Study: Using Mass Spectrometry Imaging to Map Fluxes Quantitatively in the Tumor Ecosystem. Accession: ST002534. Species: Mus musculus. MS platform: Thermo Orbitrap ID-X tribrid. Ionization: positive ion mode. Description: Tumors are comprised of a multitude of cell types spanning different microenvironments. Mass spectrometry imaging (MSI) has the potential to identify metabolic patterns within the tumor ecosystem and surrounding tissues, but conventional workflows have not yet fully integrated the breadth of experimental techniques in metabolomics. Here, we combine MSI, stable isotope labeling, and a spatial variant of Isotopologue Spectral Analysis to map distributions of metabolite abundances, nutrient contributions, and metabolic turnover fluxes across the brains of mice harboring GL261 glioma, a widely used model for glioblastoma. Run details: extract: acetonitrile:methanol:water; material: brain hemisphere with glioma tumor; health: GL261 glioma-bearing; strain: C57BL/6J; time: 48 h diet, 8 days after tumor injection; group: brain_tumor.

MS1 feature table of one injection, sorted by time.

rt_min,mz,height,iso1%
4.85,166.072,8.3e4,15
4.85,168.079,4.1e4,-
4.85,91.028,3.8e4,-
4.85,166.070,1.6e4,-
4.85,93.045,8.3e3,-
4.85,262.091,7.9e3,-
4.85,163.071,7.3e3,-
4.85,226.180,5.6e3,-
4.85,241.151,5.4e3,-
4.85,217.154,5.3e3,-
4.85,243.109,5.1e3,-
4.85,234.073,5.0e3,-
4.85,263.094,4.3e3,-
4.85,366.133,4.1e3,-
4.85,219.161,4.0e3,-
4.85,403.232,3.7e3,-
4.85,191.058,3.4e3,-
4.85,288.289,2.8e3,-
4.89,170.086,7.1e3,-
4.89,100.112,5.6e3,-
4.89,290.160,5.4e3,-
4.89,196.097,5.3e3,-
4.89,103.050,3.6e3,-
4.89,474.002,3.6e3,-
4.92,84.081,5.7e4,-
4.92,130.085,4.8e4,-
4.92,205.146,4.1e4,7
4.92,203.139,3.1e4,-
4.92,116.143,2.0e4,-
4.92,116.068,1.8e4,-
4.92,84.080,1.1e4,-
4.92,371.157,1.1e4,-
4.92,204.142,8.3e3,-
4.92,370.154,7.1e3,-
4.92,356.218,6.6e3,-
4.92,194.117,6.2e3,-
4.92,551.980,6.0e3,-
4.92,87.044,5.0e3,-
4.92,196.064,5.0e3,-
4.92,155.081,4.3e3,-
4.92,215.094,2.9e3,-
4.95,273.121,7.4e4,-
4.95,132.102,1.2e4,-
4.95,145.134,9.5e3,-
4.95,369.150,7.2e3,-
4.95,215.139,7.1e3,-
4.95,138.054,5.8e3,-
4.95,166.086,5.5e3,-
4.95,176.128,5.3e3,-
4.95,192.123,4.1e3,-
4.95,276.066,3.5e3,-
4.98,160.097,6.9e4,-
4.98,70.065,4.1e4,-
4.98,204.123,3.7e4,-
4.98,119.079,2.9e4,-
4.98,81.044,2.6e4,-
4.98,163.054,1.9e4,-
4.98,255.101,1.1e4,-
4.98,95.060,1.1e4,-
4.98,276.131,9.9e3,-
4.98,83.060,8.0e3,-
4.98,118.123,5.8e3,-
4.98,246.101,4.0e3,-
5.02,786.164,3.4e4,37
5.02,244.094,2.5e4,-
5.02,247.105,2.4e4,-
5.02,245.126,1.0e4,-
5.02,240.109,9.6e3,-
5.02,80.045,7.5e3,-
5.02,89.060,7.4e3,-
5.02,808.146,6.8e3,-
5.02,103.131,5.9e3,-
5.02,246.129,5.5e3,-
5.05,791.182,9.4e3,79
5.05,147.113,5.1e3,-
5.05,142.086,4.8e3,-
5.05,74.060,3.1e3,-
5.08,198.089,7.7e4,6
5.08,71.069,6.8e4,-
5.08,74.078,6.5e4,-
5.08,141.999,1.8e4,-
5.08,103.956,1.7e4,-
5.08,219.019,1.6e4,-
5.08,231.134,1.0e4,-
5.08,221.017,9.9e3,-
5.08,123.080,9.9e3,-
5.08,194.048,9.9e3,-
5.08,216.123,6.0e3,-
5.08,199.180,5.6e3,-
5.08,534.860,4.3e3,-
5.08,810.601,4.1e3,-
5.08,104.107,4.1e3,-
5.08,124.087,3.6e3,-
5.08,247.133,3.4e3,-
5.08,143.081,3.0e3,-
5.11,80.049,3.7e4,-
5.11,88.112,2.3e4,-
5.11,146.080,2.2e4,-
5.11,327.159,1.6e4,-
5.11,368.141,1.2e4,-
